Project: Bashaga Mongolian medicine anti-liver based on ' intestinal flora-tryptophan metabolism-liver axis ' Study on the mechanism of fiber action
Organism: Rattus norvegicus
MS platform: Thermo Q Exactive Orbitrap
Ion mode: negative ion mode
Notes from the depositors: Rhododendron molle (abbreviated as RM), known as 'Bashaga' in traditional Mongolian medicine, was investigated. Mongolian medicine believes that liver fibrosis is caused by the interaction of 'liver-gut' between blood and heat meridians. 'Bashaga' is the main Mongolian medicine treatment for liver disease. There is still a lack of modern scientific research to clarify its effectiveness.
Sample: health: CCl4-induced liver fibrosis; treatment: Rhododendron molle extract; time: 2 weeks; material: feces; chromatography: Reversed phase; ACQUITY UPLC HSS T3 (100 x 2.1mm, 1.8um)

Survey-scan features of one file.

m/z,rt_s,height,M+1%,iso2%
861.2451,286,1.6e5,-,-
406.1904,286,1.2e5,-,-
355.2123,286,9.6e4,-,-
526.2474,289,4.2e5,-,-
251.1261,289,2.5e5,-,-
675.3058,289,1.6e5,-,-
321.1705,289,1.5e5,-,-
693.2573,289,1.4e5,-,-
158.9775,289,1.2e5,-,-
588.3144,289,1.0e5,-,-
633.2938,289,9.2e4,-,-
554.3480,291,4.8e5,53,-
393.2646,291,3.2e5,-,-
571.3262,291,2.2e5,-,-
549.2524,291,1.9e5,-,-
301.1558,291,1.5e5,-,-
206.9720,291,1.2e5,-,-
685.2534,291,1.2e5,-,-
669.2597,291,9.5e4,-,-
188.8606,291,7.7e4,-,-
381.1917,291,5.6e4,-,-
409.1721,293,5.8e5,-,-
253.1443,293,4.5e5,-,-
520.3638,293,3.2e5,-,-
257.0818,293,2.7e5,-,-
557.3119,293,2.5e5,-,-
407.2104,293,2.2e5,-,-
299.1862,293,2.1e5,-,-
543.3137,293,1.9e5,-,-
171.8333,293,1.9e5,-,-
535.3633,293,1.8e5,-,-
645.3642,293,1.6e5,-,-
545.3143,293,1.4e5,-,-
520.3360,293,1.3e5,-,-
526.3028,293,5.3e4,-,-
443.2567,295,5.3e5,28,27
837.5484,295,5.2e5,-,-
537.2367,295,4.4e5,-,-
224.8029,295,3.9e5,-,-
397.1675,295,2.9e5,-,-
